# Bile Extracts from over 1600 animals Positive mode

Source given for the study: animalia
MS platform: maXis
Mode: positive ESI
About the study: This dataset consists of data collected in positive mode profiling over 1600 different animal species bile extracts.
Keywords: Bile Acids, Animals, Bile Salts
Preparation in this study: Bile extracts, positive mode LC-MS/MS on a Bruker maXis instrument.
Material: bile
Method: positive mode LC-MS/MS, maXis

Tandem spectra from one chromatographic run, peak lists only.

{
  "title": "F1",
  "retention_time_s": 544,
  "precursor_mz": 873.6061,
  "mzs": [186.1295, 215.1488, 226.9532, 421.2378, 836.5688, 837.0801, 837.5596, 870.6128, 870.7068, 871.1219, 871.5920, 871.7371, 872.0969, 873.6049],
  "intensities": [0.005, 0.005, 0.005, 0.021, 0.008, 0.006, 0.005, 0.006, 0.006, 0.006, 0.038, 0.011, 0.029, 1.000]
}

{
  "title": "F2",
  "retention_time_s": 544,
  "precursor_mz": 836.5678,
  "mzs": [101.0549, 158.9648, 184.0765, 185.0729, 186.1283, 226.9511, 294.9419, 335.1276, 337.1376, 365.1265, 421.2003, 421.2393, 422.2314, 430.9091, 493.3843, 498.9004, 513.3835, 832.6137, 833.5054, 833.6208, 834.6002, 836.5720],
  "intensities": [0.050, 0.062, 0.359, 0.068, 0.065, 0.202, 0.067, 0.078, 0.058, 0.061, 0.124, 0.181, 0.085, 0.089, 0.090, 0.062, 0.052, 0.144, 0.101, 0.192, 0.256, 1.000]
}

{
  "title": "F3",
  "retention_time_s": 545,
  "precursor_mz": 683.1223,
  "mzs": [173.1588, 215.1401, 216.9295, 226.9588, 233.1769, 299.0578, 355.0722, 371.0945, 421.2294, 577.4161, 577.4489, 578.4585, 579.4119, 617.4302, 679.4412, 679.4918, 679.5269, 680.3769, 680.4459, 680.5023, 681.4254, 681.4822],
  "intensities": [0.338, 0.254, 0.274, 0.555, 0.426, 0.388, 0.304, 0.328, 0.331, 0.724, 0.744, 0.304, 0.371, 0.291, 0.413, 0.582, 0.525, 0.264, 0.818, 0.413, 0.796, 1.000]
}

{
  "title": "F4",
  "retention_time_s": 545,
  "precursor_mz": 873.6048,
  "mzs": [186.1266, 421.2322, 837.0757, 871.5845, 871.7371, 871.9873, 872.0969, 873.6041],
  "intensities": [0.007, 0.016, 0.005, 0.031, 0.012, 0.005, 0.031, 1.000]
}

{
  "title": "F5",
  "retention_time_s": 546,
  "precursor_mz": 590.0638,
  "mzs": [587.4311, 587.4711, 587.5426, 587.5998, 588.4641, 590.0632],
  "intensities": [0.015, 0.020, 0.006, 0.008, 0.016, 1.000]
}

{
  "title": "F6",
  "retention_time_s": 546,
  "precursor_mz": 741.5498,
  "mzs": [200.9594, 226.9528, 335.1266, 421.2321, 671.5020, 738.5084, 739.4723, 739.5127, 739.5599, 741.5502],
  "intensities": [0.010, 0.008, 0.006, 0.007, 0.005, 0.018, 0.019, 0.019, 0.017, 1.000]
}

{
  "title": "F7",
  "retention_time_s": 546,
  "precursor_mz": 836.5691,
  "mzs": [158.9714, 184.0759, 185.0848, 226.9535, 244.1733, 252.8826, 335.1295, 362.9198, 421.2328, 422.2190, 430.9105, 437.2233, 493.3766, 771.6409, 832.5862, 832.6478, 833.4827, 833.5782, 833.6281, 834.5041, 834.6145, 836.5722],
  "intensities": [0.064, 0.367, 0.068, 0.297, 0.071, 0.067, 0.049, 0.083, 0.144, 0.048, 0.097, 0.062, 0.081, 0.063, 0.077, 0.085, 0.051, 0.121, 0.154, 0.071, 0.257, 1.000]
}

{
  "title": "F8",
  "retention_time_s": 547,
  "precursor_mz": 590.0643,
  "mzs": [117.0929, 226.9507, 421.2329, 438.2906, 447.2870, 529.4623, 587.3893, 587.4515, 587.6324, 587.8699, 588.3932, 588.4652, 588.5637, 590.0627],
  "intensities": [0.006, 0.010, 0.007, 0.006, 0.006, 0.005, 0.016, 0.032, 0.011, 0.006, 0.006, 0.022, 0.005, 1.000]
}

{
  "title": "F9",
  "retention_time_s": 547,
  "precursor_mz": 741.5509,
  "mzs": [158.9658, 200.9542, 216.9241, 226.9563, 255.1510, 255.2236, 335.0933, 335.1300, 421.2426, 461.2823, 617.4079, 671.4846, 672.4403, 675.4772, 677.4056, 698.4785, 737.4979, 738.4880, 738.5408, 739.3884, 739.5059, 741.5512],
  "intensities": [0.008, 0.022, 0.008, 0.008, 0.009, 0.008, 0.008, 0.019, 0.008, 0.008, 0.013, 0.014, 0.009, 0.008, 0.008, 0.008, 0.018, 0.030, 0.023, 0.017, 0.049, 1.000]
}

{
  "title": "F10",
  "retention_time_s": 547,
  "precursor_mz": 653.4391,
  "mzs": [100.1146, 168.0697, 174.9557, 175.1319, 200.9545, 216.9189, 226.9500, 245.0640, 252.8778, 293.2025, 317.2046, 421.2287, 487.3344, 513.4314, 520.3726, 617.4236, 650.3669, 650.4486, 650.4954, 651.2609, 651.3124, 651.4470],
  "intensities": [0.110, 0.109, 0.125, 0.131, 0.119, 0.136, 0.232, 0.126, 0.185, 0.116, 0.195, 0.116, 0.103, 0.104, 0.149, 0.140, 0.133, 0.476, 0.359, 0.115, 0.262, 1.000]
}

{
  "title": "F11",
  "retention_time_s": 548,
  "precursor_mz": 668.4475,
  "mzs": [158.9618, 159.9714, 175.1413, 192.1098, 200.9538, 226.9538, 270.9861, 294.9464, 355.0681, 362.9075, 421.2414, 424.2633, 605.4484, 648.4620, 665.3443, 665.4449, 665.4875, 666.4456, 666.4787, 666.5432, 666.6476, 668.4501],
  "intensities": [0.263, 0.092, 0.123, 0.110, 0.306, 1.000, 0.116, 0.156, 0.110, 0.131, 0.145, 0.108, 0.108, 0.106, 0.104, 0.306, 0.635, 0.297, 0.325, 0.216, 0.096, 0.429]
}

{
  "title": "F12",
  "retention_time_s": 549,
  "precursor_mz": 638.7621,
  "mzs": [158.9656, 200.9585, 222.1406, 225.1086, 226.9543, 244.1646, 253.1414, 367.3165, 383.2966, 403.2431, 499.3630, 500.3886, 513.3958, 519.3494, 571.4113, 618.3903, 635.4459, 635.5565, 636.4543, 636.5292, 636.8938, 638.7642],
  "intensities": [0.068, 0.210, 0.121, 0.126, 0.157, 0.085, 0.118, 0.099, 0.091, 0.071, 0.067, 0.104, 0.069, 0.073, 0.071, 0.109, 0.791, 0.151, 1.000, 0.231, 0.074, 0.514]
}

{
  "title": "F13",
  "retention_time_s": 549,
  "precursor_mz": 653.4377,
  "mzs": [158.9658, 200.9533, 216.9241, 226.9527, 252.8740, 331.2190, 335.1163, 367.2155, 369.2117, 403.2306, 487.3593, 515.4513, 519.4177, 520.4034, 586.3176, 593.3980, 617.3937, 650.4002, 650.4636, 651.3098, 651.4658, 651.5164],
  "intensities": [0.192, 0.169, 0.162, 0.336, 0.176, 0.153, 0.136, 0.170, 0.134, 0.133, 0.151, 0.163, 0.182, 0.139, 0.153, 0.165, 0.134, 0.303, 0.544, 0.140, 0.895, 1.000]
}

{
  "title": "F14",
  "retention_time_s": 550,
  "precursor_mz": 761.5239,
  "mzs": [184.0717, 216.9160, 226.9516, 335.1242, 336.1276, 337.1144, 349.0610, 362.9334, 421.2073, 421.2378, 422.2337, 449.3756, 633.5005, 757.4820, 757.5902, 758.4541, 758.5046, 758.5797, 759.3208, 759.3930, 759.4995, 759.5944],
  "intensities": [0.178, 0.082, 0.206, 0.291, 0.137, 0.076, 0.069, 0.069, 0.249, 0.336, 0.088, 0.063, 0.080, 0.092, 0.327, 0.062, 0.140, 0.423, 0.061, 0.133, 0.323, 1.000]
}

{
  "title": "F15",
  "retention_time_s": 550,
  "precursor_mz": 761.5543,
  "mzs": [117.1008, 184.0785, 216.9203, 226.9584, 321.1434, 335.1243, 336.1302, 421.1829, 421.2340, 449.3520, 675.4742, 757.4580, 757.5158, 757.5793, 758.5142, 758.5822, 759.3402, 759.3818, 759.4454, 759.5742, 761.5512],
  "intensities": [0.005, 0.019, 0.007, 0.014, 0.008, 0.035, 0.012, 0.006, 0.039, 0.006, 0.008, 0.007, 0.011, 0.016, 0.027, 0.042, 0.011, 0.010, 0.011, 0.087, 1.000]
}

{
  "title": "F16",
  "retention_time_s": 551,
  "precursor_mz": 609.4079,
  "mzs": [117.0979, 157.1165, 200.9551, 209.1114, 255.1550, 263.1986, 267.1137, 313.2611, 323.2597, 339.2929, 351.2610, 391.3232, 471.3233, 471.4155, 477.3798, 491.4041, 505.3836, 606.3698, 606.4235, 606.4811, 607.3658, 607.4497],
  "intensities": [0.211, 0.097, 0.440, 0.151, 0.129, 0.092, 0.092, 0.107, 0.103, 0.098, 0.107, 0.134, 0.096, 0.092, 0.102, 0.122, 0.212, 0.147, 0.375, 0.545, 0.236, 1.000]
}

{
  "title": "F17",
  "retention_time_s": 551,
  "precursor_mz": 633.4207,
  "mzs": [226.9483, 249.1117, 321.1433, 630.4988, 631.4867],
  "intensities": [0.107, 0.030, 0.057, 0.096, 1.000]
}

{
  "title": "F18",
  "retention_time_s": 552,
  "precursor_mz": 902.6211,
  "mzs": [117.0948, 175.1359, 226.9506, 349.2338, 421.1623, 421.2256, 422.2395, 631.4812, 643.4836, 873.6032, 898.5670, 898.6346, 898.7576, 899.5003, 899.5583, 899.7328, 900.4424, 900.5148, 900.6191, 900.7361, 901.1003, 902.6232],
  "intensities": [0.010, 0.010, 0.023, 0.013, 0.011, 0.061, 0.011, 0.010, 0.008, 0.011, 0.014, 0.015, 0.024, 0.014, 0.027, 0.102, 0.011, 0.018, 0.055, 0.070, 0.041, 1.000]
}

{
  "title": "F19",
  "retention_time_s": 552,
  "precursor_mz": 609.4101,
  "mzs": [95.0924, 175.1318, 200.9299, 200.9604, 223.1298, 251.2372, 270.9666, 313.2674, 437.3324, 473.3553, 491.4028, 505.3780, 546.4455, 589.9058, 606.3264, 606.3666, 606.4351, 606.4846, 607.3049, 607.3389, 607.4568, 609.4175],
  "intensities": [0.008, 0.013, 0.015, 0.016, 0.009, 0.010, 0.008, 0.011, 0.011, 0.011, 0.008, 0.011, 0.008, 0.008, 0.008, 0.012, 0.027, 0.025, 0.011, 0.019, 0.092, 1.000]
}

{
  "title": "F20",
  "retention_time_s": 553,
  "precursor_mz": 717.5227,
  "mzs": [115.1149, 173.1587, 184.0775, 225.1090, 233.1806, 335.1309, 336.1408, 413.2379, 435.2317, 436.2393, 497.2726, 547.3779, 713.5516, 714.3740, 714.5717, 715.2600, 715.5113, 715.5667, 717.5258],
  "intensities": [0.006, 0.014, 0.012, 0.008, 0.005, 0.006, 0.007, 0.005, 0.013, 0.005, 0.018, 0.010, 0.008, 0.005, 0.033, 0.008, 0.031, 0.059, 1.000]
}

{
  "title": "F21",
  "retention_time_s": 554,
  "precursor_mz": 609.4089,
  "mzs": [200.9531, 606.4899, 607.4432, 609.4100],
  "intensities": [0.012, 0.008, 0.019, 1.000]
}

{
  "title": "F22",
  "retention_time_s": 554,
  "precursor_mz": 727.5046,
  "mzs": [173.1551, 335.1242, 421.2281, 657.5043, 658.5099, 659.5182, 660.5236, 685.4365, 702.1384, 702.4765, 702.8109, 724.4985, 725.3868, 725.4894, 725.5732, 727.5063],
  "intensities": [0.010, 0.005, 0.010, 0.015, 0.005, 0.014, 0.009, 0.007, 0.009, 0.012, 0.008, 0.008, 0.009, 0.016, 0.014, 1.000]
}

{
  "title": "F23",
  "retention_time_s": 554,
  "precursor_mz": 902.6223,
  "mzs": [186.1249, 226.9548, 421.2283, 865.5970, 866.0822, 898.7508, 899.6346, 899.7166, 900.1178, 900.6128, 900.7241, 901.1129, 902.6219],
  "intensities": [0.013, 0.008, 0.023, 0.007, 0.008, 0.006, 0.012, 0.030, 0.007, 0.043, 0.018, 0.035, 1.000]
}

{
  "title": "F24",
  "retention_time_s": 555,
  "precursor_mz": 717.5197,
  "mzs": [115.1171, 158.9658, 173.1588, 184.0811, 200.9512, 231.1979, 311.2122, 371.2330, 429.2765, 445.3140, 461.2804, 497.2743, 517.3884, 547.3929, 657.4882, 659.5110, 713.5567, 714.4484, 714.5441, 715.3420, 715.5551, 717.5250],
  "intensities": [0.010, 0.014, 0.027, 0.012, 0.010, 0.012, 0.011, 0.015, 0.016, 0.010, 0.014, 0.019, 0.012, 0.009, 0.011, 0.012, 0.017, 0.023, 0.076, 0.012, 0.078, 1.000]
}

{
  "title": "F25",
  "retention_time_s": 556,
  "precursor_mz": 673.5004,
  "mzs": [146.9872, 200.9521, 319.1255, 321.1422, 419.2188, 420.2292, 421.2386, 606.4589, 629.3718, 630.3731, 669.5081, 670.4163, 670.5240, 671.4103, 671.5250, 673.5008],
  "intensities": [0.010, 0.006, 0.006, 0.036, 0.045, 0.007, 0.006, 0.006, 0.009, 0.006, 0.006, 0.006, 0.037, 0.007, 0.043, 1.000]
}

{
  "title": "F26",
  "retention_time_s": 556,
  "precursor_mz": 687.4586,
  "mzs": [175.1304, 184.0799, 185.1196, 200.9577, 226.9549, 239.1655, 258.1516, 321.1459, 365.1410, 419.2132, 545.4163, 617.3749, 617.4255, 631.4799, 632.4803, 633.4324, 684.4360, 684.5694, 685.2720, 685.3264, 685.4409, 685.5602],
  "intensities": [0.050, 0.077, 0.073, 0.040, 0.063, 0.035, 0.034, 0.062, 0.049, 0.047, 0.042, 0.036, 0.044, 0.067, 0.050, 0.040, 0.200, 0.041, 0.044, 0.051, 0.370, 1.000]
}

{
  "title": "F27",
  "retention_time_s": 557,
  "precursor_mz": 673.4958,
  "mzs": [158.9639, 183.1017, 200.9559, 278.1840, 319.1263, 321.1384, 322.1450, 335.1225, 371.2425, 419.2131, 420.2147, 445.2791, 505.3303, 547.3483, 587.3973, 603.4350, 605.4737, 629.3668, 669.5223, 670.5264, 671.5320, 673.4981],
  "intensities": [0.006, 0.007, 0.016, 0.008, 0.018, 0.046, 0.006, 0.007, 0.006, 0.052, 0.014, 0.007, 0.009, 0.007, 0.008, 0.010, 0.008, 0.012, 0.011, 0.052, 0.074, 1.000]
}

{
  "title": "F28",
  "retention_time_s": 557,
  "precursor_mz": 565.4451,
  "mzs": [158.9649, 169.0841, 175.0312, 196.1143, 226.9530, 241.2424, 255.1118, 298.3450, 361.3041, 399.2838, 463.3528, 499.3911, 521.3945, 523.4066, 525.4395, 535.4205, 562.4019, 562.4598, 563.3038, 563.4219, 563.4512, 565.4426],
  "intensities": [0.104, 0.013, 0.015, 0.018, 0.169, 0.014, 0.015, 0.020, 0.016, 0.017, 0.019, 0.017, 0.021, 0.014, 0.015, 0.014, 0.015, 0.019, 0.014, 0.066, 0.073, 1.000]
}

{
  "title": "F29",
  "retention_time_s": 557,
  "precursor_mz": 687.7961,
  "mzs": [115.0790, 447.3041, 684.4347, 684.5411, 685.3076, 685.4414, 685.5561, 687.7958],
  "intensities": [0.033, 0.037, 0.089, 0.033, 0.066, 0.273, 1.000, 0.083]
}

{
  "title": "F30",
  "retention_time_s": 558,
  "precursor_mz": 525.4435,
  "mzs": [99.1225, 149.1266, 184.8840, 198.1360, 252.8725, 257.1442, 298.3496, 299.2841, 355.2627, 356.2452, 457.3716, 483.3357, 483.3808, 485.3775, 486.3719, 522.3391, 522.4814, 522.5963, 523.3151, 523.4326, 523.6004, 525.4446],
  "intensities": [0.016, 0.015, 0.014, 0.019, 0.029, 0.014, 0.016, 0.018, 0.015, 0.016, 0.016, 0.024, 0.022, 0.045, 0.019, 0.021, 0.034, 0.274, 0.027, 0.330, 0.153, 1.000]
}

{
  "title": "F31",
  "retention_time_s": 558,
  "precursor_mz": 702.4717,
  "mzs": [158.9711, 184.0838, 186.1291, 226.9533, 335.1290, 362.9307, 417.2618, 419.2023, 430.8659, 568.4277, 631.4850, 635.5288, 698.9385, 699.0062, 699.3983, 699.5261, 699.9818, 700.4857, 700.5374, 700.5732, 700.6397, 702.4675],
  "intensities": [0.106, 0.134, 0.073, 0.545, 0.084, 0.150, 0.105, 0.099, 0.082, 0.076, 0.111, 0.079, 0.087, 0.145, 0.162, 1.000, 0.084, 0.419, 0.412, 0.336, 0.087, 0.313]
}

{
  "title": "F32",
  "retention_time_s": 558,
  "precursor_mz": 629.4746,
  "mzs": [179.1117, 319.2294, 375.2478, 461.3166, 503.3434, 543.3694, 626.3723, 626.4650, 626.5034, 627.3544, 627.4097, 627.5142, 629.4727],
  "intensities": [0.007, 0.010, 0.006, 0.006, 0.015, 0.008, 0.008, 0.017, 0.041, 0.005, 0.009, 0.042, 1.000]
}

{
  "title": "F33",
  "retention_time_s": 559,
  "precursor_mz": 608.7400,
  "mzs": [135.0076, 175.1329, 200.9223, 200.9568, 255.2405, 336.9186, 380.2433, 383.3285, 447.2964, 545.8461, 605.4356, 605.5154, 605.8762, 606.4469, 606.4801, 606.6791, 608.7388],
  "intensities": [0.037, 0.037, 0.035, 0.170, 0.027, 0.039, 0.031, 0.034, 0.032, 0.029, 0.086, 0.035, 0.027, 0.064, 0.092, 0.031, 1.000]
}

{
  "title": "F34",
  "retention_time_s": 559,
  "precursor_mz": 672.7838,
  "mzs": [167.0739, 200.9558, 255.2410, 321.0562, 321.1414, 336.9017, 365.2702, 419.2120, 421.2470, 535.3948, 535.4324, 536.3397, 536.4348, 537.3996, 539.4347, 629.3831, 658.0566, 669.3226, 669.5241, 669.9733, 670.5266, 672.7910],
  "intensities": [0.099, 0.224, 0.094, 0.111, 0.398, 0.102, 0.095, 0.790, 0.254, 0.244, 0.749, 0.145, 0.275, 0.115, 0.115, 0.123, 0.097, 0.098, 1.000, 0.199, 0.719, 0.656]
}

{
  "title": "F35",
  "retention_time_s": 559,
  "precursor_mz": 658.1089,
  "mzs": [175.1409, 200.9547, 216.9289, 226.9535, 311.1860, 319.2201, 320.2287, 331.2251, 335.1243, 375.2327, 421.2335, 535.4313, 586.4658, 589.4529, 654.4307, 654.4996, 655.3789, 655.4968, 656.4551, 656.5052, 656.5520, 658.1122],
  "intensities": [0.157, 0.097, 0.103, 0.266, 0.116, 0.422, 0.135, 0.127, 0.328, 0.134, 0.192, 0.129, 0.101, 0.095, 0.131, 0.398, 0.133, 1.000, 0.321, 0.374, 0.435, 0.372]
}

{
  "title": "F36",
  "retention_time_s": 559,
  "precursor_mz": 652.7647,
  "mzs": [115.0815, 175.1355, 186.1270, 211.0659, 226.9533, 287.1490, 311.1892, 319.2277, 329.1942, 395.2430, 409.2687, 421.2129, 517.3967, 519.4169, 532.8312, 609.4022, 649.4053, 649.4727, 650.4424, 650.4774, 651.1313, 652.7675],
  "intensities": [0.222, 0.601, 0.219, 0.215, 0.566, 0.230, 0.233, 0.336, 0.208, 0.237, 0.228, 0.252, 0.243, 0.248, 0.206, 0.287, 0.726, 0.871, 0.838, 1.000, 0.254, 0.684]
}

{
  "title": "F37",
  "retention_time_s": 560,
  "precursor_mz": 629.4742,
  "mzs": [226.9589, 291.9178, 319.2195, 375.2454, 421.2209, 503.3318, 560.4980, 561.4478, 562.4564, 569.4388, 595.5044, 609.3923, 609.7605, 625.4539, 625.5049, 626.3759, 626.5054, 627.4049, 627.5155, 627.6669, 627.7312, 629.4745],
  "intensities": [0.016, 0.009, 0.021, 0.011, 0.008, 0.018, 0.014, 0.009, 0.010, 0.012, 0.008, 0.008, 0.013, 0.012, 0.018, 0.011, 0.071, 0.034, 0.144, 0.011, 0.021, 1.000]
}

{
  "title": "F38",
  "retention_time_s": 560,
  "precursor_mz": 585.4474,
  "mzs": [95.0835, 158.9677, 167.1409, 244.9810, 252.8808, 296.2240, 309.1953, 375.2546, 383.3315, 384.2782, 384.3367, 400.2555, 459.3122, 460.3113, 515.3718, 515.4216, 547.3998, 568.5607, 582.4658, 583.3833, 583.4814, 585.4480],
  "intensities": [0.009, 0.015, 0.007, 0.011, 0.008, 0.008, 0.008, 0.009, 0.027, 0.010, 0.016, 0.008, 0.024, 0.008, 0.010, 0.008, 0.008, 0.009, 0.024, 0.012, 0.089, 1.000]
}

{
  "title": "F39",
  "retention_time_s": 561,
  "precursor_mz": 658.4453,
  "mzs": [117.0993, 200.9476, 216.9243, 218.9207, 226.9561, 247.1650, 255.1608, 319.2214, 331.2235, 335.1094, 375.2423, 383.3389, 405.2930, 421.2444, 426.3417, 583.3616, 655.3787, 655.4086, 655.5044, 656.3731, 656.4970, 658.4357],
  "intensities": [0.061, 0.081, 0.203, 0.087, 0.158, 0.068, 0.089, 0.174, 0.083, 0.227, 0.083, 0.068, 0.072, 0.066, 0.064, 0.064, 0.124, 0.165, 1.000, 0.144, 0.764, 0.637]
}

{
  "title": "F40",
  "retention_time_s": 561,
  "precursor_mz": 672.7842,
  "mzs": [200.9601, 321.1451, 349.0513, 349.1855, 419.2178, 421.2116, 422.2264, 535.3145, 535.4233, 536.4294, 607.3583, 607.3882, 607.4260, 633.4816, 635.5184, 669.3559, 669.4340, 669.5182, 669.9457, 670.4724, 670.5297, 672.7781],
  "intensities": [0.259, 0.660, 0.202, 0.166, 0.514, 0.172, 0.176, 0.183, 0.541, 0.248, 0.198, 0.298, 0.456, 0.169, 0.198, 0.179, 0.384, 1.000, 0.179, 0.664, 0.674, 0.553]
}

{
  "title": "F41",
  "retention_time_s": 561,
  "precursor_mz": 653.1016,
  "mzs": [135.1237, 158.9753, 175.1360, 226.9526, 287.1490, 322.2145, 383.2691, 497.3501, 519.3134, 535.4311, 590.3922, 608.4251, 609.4144, 649.3995, 649.4559, 649.5142, 650.4501, 650.4880, 650.5261, 651.3834, 651.4802, 653.1016],
  "intensities": [0.130, 0.180, 0.132, 0.275, 0.147, 0.155, 0.134, 0.154, 0.172, 0.212, 0.137, 0.204, 0.150, 0.267, 0.524, 0.353, 0.365, 0.342, 0.386, 0.213, 1.000, 0.526]
}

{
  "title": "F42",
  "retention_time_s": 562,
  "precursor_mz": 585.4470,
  "mzs": [121.0004, 122.1167, 142.0289, 157.0441, 158.9639, 226.9600, 249.0325, 255.1420, 293.2052, 365.1235, 383.3243, 384.3342, 389.2471, 401.2175, 459.3065, 543.3544, 551.4816, 582.4152, 582.4766, 583.3195, 583.4838, 585.4464],
  "intensities": [0.008, 0.007, 0.010, 0.007, 0.011, 0.012, 0.006, 0.007, 0.011, 0.008, 0.014, 0.007, 0.009, 0.006, 0.027, 0.006, 0.009, 0.010, 0.045, 0.007, 0.095, 1.000]
}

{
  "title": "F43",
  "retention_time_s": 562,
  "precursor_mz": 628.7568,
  "mzs": [158.9688, 226.9486, 421.2154, 560.4977, 561.3777, 561.4420, 561.4920, 562.4473, 569.3726, 595.4011, 609.4030, 609.7422, 624.1770, 625.4437, 625.5052, 626.4003, 626.4537, 626.5067, 626.6552, 628.7563],
  "intensities": [0.011, 0.025, 0.015, 0.071, 0.016, 0.025, 0.023, 0.013, 0.013, 0.011, 0.041, 0.039, 0.011, 0.052, 0.091, 0.018, 0.038, 0.104, 0.028, 1.000]
}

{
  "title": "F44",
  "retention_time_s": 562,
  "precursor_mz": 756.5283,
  "mzs": [117.0943, 157.1121, 173.1576, 184.0822, 200.9551, 216.9247, 226.9536, 233.1766, 243.1851, 335.1246, 362.9158, 365.1340, 421.2293, 422.8921, 691.5237, 736.8226, 752.5295, 753.5009, 753.5527, 754.5421, 754.5970, 756.5305],
  "intensities": [0.014, 0.014, 0.025, 0.030, 0.015, 0.035, 0.024, 0.014, 0.013, 0.068, 0.016, 0.017, 0.032, 0.013, 0.014, 0.015, 0.020, 0.050, 0.049, 0.031, 0.018, 1.000]
}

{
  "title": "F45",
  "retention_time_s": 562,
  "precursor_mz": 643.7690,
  "mzs": [335.1199, 640.4138, 641.3648, 641.5322, 643.7706],
  "intensities": [0.056, 0.041, 0.054, 1.000, 0.094]
}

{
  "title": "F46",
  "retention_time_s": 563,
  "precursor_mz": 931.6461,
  "mzs": [175.1387, 226.9525, 421.2311, 422.2323, 533.4131, 657.5078, 797.6517, 894.6200, 895.1013, 903.1279, 927.6285, 927.6960, 927.7569, 928.6452, 928.7614, 929.1960, 929.5233, 929.6205, 929.7112, 929.7429, 930.1409, 931.6461],
  "intensities": [0.017, 0.035, 0.136, 0.019, 0.016, 0.015, 0.038, 0.026, 0.022, 0.013, 0.029, 0.033, 0.078, 0.023, 0.095, 0.013, 0.029, 0.115, 0.042, 0.045, 0.076, 1.000]
}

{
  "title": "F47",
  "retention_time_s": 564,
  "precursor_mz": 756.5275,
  "mzs": [173.1565, 184.0726, 226.9531, 231.1908, 294.9372, 335.1312, 349.0598, 736.1587, 736.4926, 736.8307, 753.3845, 753.4504, 753.5353, 753.5933, 754.5270, 754.5853, 756.5286],
  "intensities": [0.006, 0.007, 0.008, 0.008, 0.006, 0.022, 0.006, 0.017, 0.019, 0.009, 0.006, 0.006, 0.014, 0.012, 0.011, 0.016, 1.000]
}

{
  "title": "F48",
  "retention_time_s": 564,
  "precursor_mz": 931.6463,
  "mzs": [175.1345, 186.1242, 226.9516, 420.8787, 421.2280, 422.2424, 497.3795, 796.6232, 797.6629, 895.0803, 895.6006, 902.6384, 927.7122, 927.7675, 928.6586, 928.7535, 929.4395, 929.6183, 929.7451, 930.0608, 930.1330, 931.6438],
  "intensities": [0.013, 0.009, 0.018, 0.008, 0.071, 0.009, 0.009, 0.009, 0.020, 0.013, 0.016, 0.011, 0.018, 0.026, 0.025, 0.042, 0.009, 0.056, 0.027, 0.021, 0.044, 1.000]
}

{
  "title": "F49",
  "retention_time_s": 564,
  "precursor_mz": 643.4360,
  "mzs": [335.1281, 640.4071, 640.4661, 640.5135, 641.4497, 641.5302],
  "intensities": [0.067, 0.075, 0.041, 0.040, 0.185, 1.000]
}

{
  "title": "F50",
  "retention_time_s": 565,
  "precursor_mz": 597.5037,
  "mzs": [107.0492, 139.0434, 158.9655, 188.1070, 190.9202, 199.0912, 200.9464, 226.9563, 277.1734, 283.2711, 312.3224, 337.3431, 429.3255, 499.1948, 527.4050, 537.4207, 541.4506, 553.4269, 594.4841, 595.3812, 595.4815, 597.5035],
  "intensities": [0.009, 0.008, 0.029, 0.010, 0.008, 0.010, 0.009, 0.037, 0.009, 0.011, 0.012, 0.009, 0.017, 0.009, 0.009, 0.009, 0.009, 0.012, 0.008, 0.230, 0.049, 1.000]
}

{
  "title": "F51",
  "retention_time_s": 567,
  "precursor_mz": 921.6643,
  "mzs": [99.0900, 117.0935, 175.1362, 186.1870, 226.9498, 233.1568, 233.1809, 255.1639, 313.1858, 331.2172, 349.2436, 421.1950, 421.2292, 422.2271, 447.2949, 563.3943, 911.6179, 917.6879, 918.6052, 918.6644, 919.7114, 921.6642],
  "intensities": [0.014, 0.016, 0.042, 0.013, 0.026, 0.014, 0.015, 0.015, 0.013, 0.014, 0.016, 0.018, 0.044, 0.013, 0.021, 0.015, 0.012, 0.021, 0.022, 0.023, 0.075, 1.000]
}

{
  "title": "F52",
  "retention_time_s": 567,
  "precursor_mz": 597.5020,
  "mzs": [115.0845, 155.0861, 158.9647, 159.9595, 201.0318, 226.9509, 267.1773, 395.2213, 457.2816, 467.8049, 579.4922, 595.2111, 595.2640, 595.3766, 595.4365, 595.4808, 595.5960, 597.5033],
  "intensities": [0.009, 0.008, 0.019, 0.007, 0.007, 0.042, 0.008, 0.009, 0.007, 0.008, 0.008, 0.014, 0.019, 0.168, 0.041, 0.076, 0.007, 1.000]
}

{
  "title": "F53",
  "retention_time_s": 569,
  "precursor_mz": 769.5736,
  "mzs": [158.9212, 158.9666, 226.9554, 294.9589, 335.1266, 335.2457, 336.1152, 362.9289, 375.2492, 421.2279, 430.8959, 543.4111, 631.3466, 633.5067, 699.4687, 765.5455, 766.4301, 766.5511, 766.5954, 767.4958, 767.5596, 769.5763],
  "intensities": [0.010, 0.037, 0.122, 0.017, 0.018, 0.009, 0.010, 0.014, 0.009, 0.011, 0.011, 0.013, 0.011, 0.013, 0.010, 0.017, 0.011, 0.018, 0.015, 0.034, 0.032, 1.000]
}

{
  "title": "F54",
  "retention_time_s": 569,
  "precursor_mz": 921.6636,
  "mzs": [158.9626, 175.1458, 226.9527, 233.1386, 233.1780, 242.9296, 313.2036, 387.2288, 421.2316, 422.2196, 447.2854, 460.4229, 505.3391, 641.5179, 679.4533, 917.6555, 917.7169, 918.6885, 919.5590, 919.6332, 919.6971, 921.6638],
  "intensities": [0.042, 0.045, 0.044, 0.029, 0.039, 0.029, 0.034, 0.031, 0.188, 0.028, 0.032, 0.028, 0.032, 0.040, 0.045, 0.045, 0.041, 0.082, 0.038, 0.035, 0.158, 1.000]
}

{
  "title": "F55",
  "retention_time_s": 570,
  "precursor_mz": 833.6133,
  "mzs": [146.9845, 184.0773, 226.9593, 283.2722, 335.1194, 421.2292, 829.6028, 829.6693, 830.5445, 830.5819, 830.6373, 831.6454, 833.6152],
  "intensities": [0.006, 0.015, 0.015, 0.007, 0.007, 0.008, 0.009, 0.011, 0.010, 0.011, 0.017, 0.063, 1.000]
}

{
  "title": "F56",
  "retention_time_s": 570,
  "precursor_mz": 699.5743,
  "mzs": [158.9596, 200.9615, 203.0331, 226.9545, 299.1816, 313.2053, 321.1384, 419.2188, 421.2026, 421.2366, 472.2993, 631.4738, 633.5132, 634.4914, 640.5140, 645.2036, 645.3766, 646.3624, 695.4919, 697.4458, 697.5436, 699.5762],
  "intensities": [0.012, 0.008, 0.007, 0.040, 0.011, 0.006, 0.008, 0.008, 0.008, 0.007, 0.006, 0.005, 0.014, 0.007, 0.005, 0.006, 0.048, 0.014, 0.006, 0.019, 0.021, 1.000]
}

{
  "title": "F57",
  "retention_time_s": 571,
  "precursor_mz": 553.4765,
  "mzs": [298.3486, 385.2888, 550.4096, 550.6296, 551.3565, 551.4244, 551.4724, 551.6312, 553.4813],
  "intensities": [0.045, 0.018, 0.016, 0.532, 0.187, 0.028, 0.040, 0.337, 1.000]
}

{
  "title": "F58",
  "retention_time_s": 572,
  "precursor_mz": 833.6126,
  "mzs": [158.9680, 167.0773, 184.0740, 226.9541, 283.2566, 284.2603, 335.1216, 365.1271, 421.2009, 421.2295, 435.2159, 699.4588, 772.6488, 829.6365, 830.3769, 830.5424, 830.6209, 831.4584, 831.5132, 831.5729, 831.6432, 833.6110],
  "intensities": [0.014, 0.005, 0.011, 0.018, 0.006, 0.010, 0.006, 0.006, 0.006, 0.010, 0.006, 0.006, 0.007, 0.020, 0.010, 0.009, 0.019, 0.006, 0.010, 0.031, 0.065, 1.000]
}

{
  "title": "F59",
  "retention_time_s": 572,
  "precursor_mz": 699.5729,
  "mzs": [158.9688, 226.9548, 299.1234, 299.1691, 321.1361, 397.2318, 421.2384, 462.3973, 539.4557, 561.4808, 631.4454, 633.5026, 639.4123, 645.3677, 646.3687, 696.5055, 696.5452, 696.5953, 697.1259, 697.4344, 697.5489, 699.5753],
  "intensities": [0.013, 0.051, 0.009, 0.007, 0.008, 0.006, 0.010, 0.006, 0.007, 0.008, 0.007, 0.011, 0.006, 0.040, 0.021, 0.006, 0.008, 0.009, 0.010, 0.010, 0.035, 1.000]
}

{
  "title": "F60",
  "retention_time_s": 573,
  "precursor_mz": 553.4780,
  "mzs": [298.3451, 299.3498, 550.4761, 550.6252, 551.2641, 551.3569, 551.4561, 551.6298, 553.4775],
  "intensities": [0.056, 0.019, 0.035, 0.599, 0.022, 0.174, 0.056, 0.336, 1.000]
}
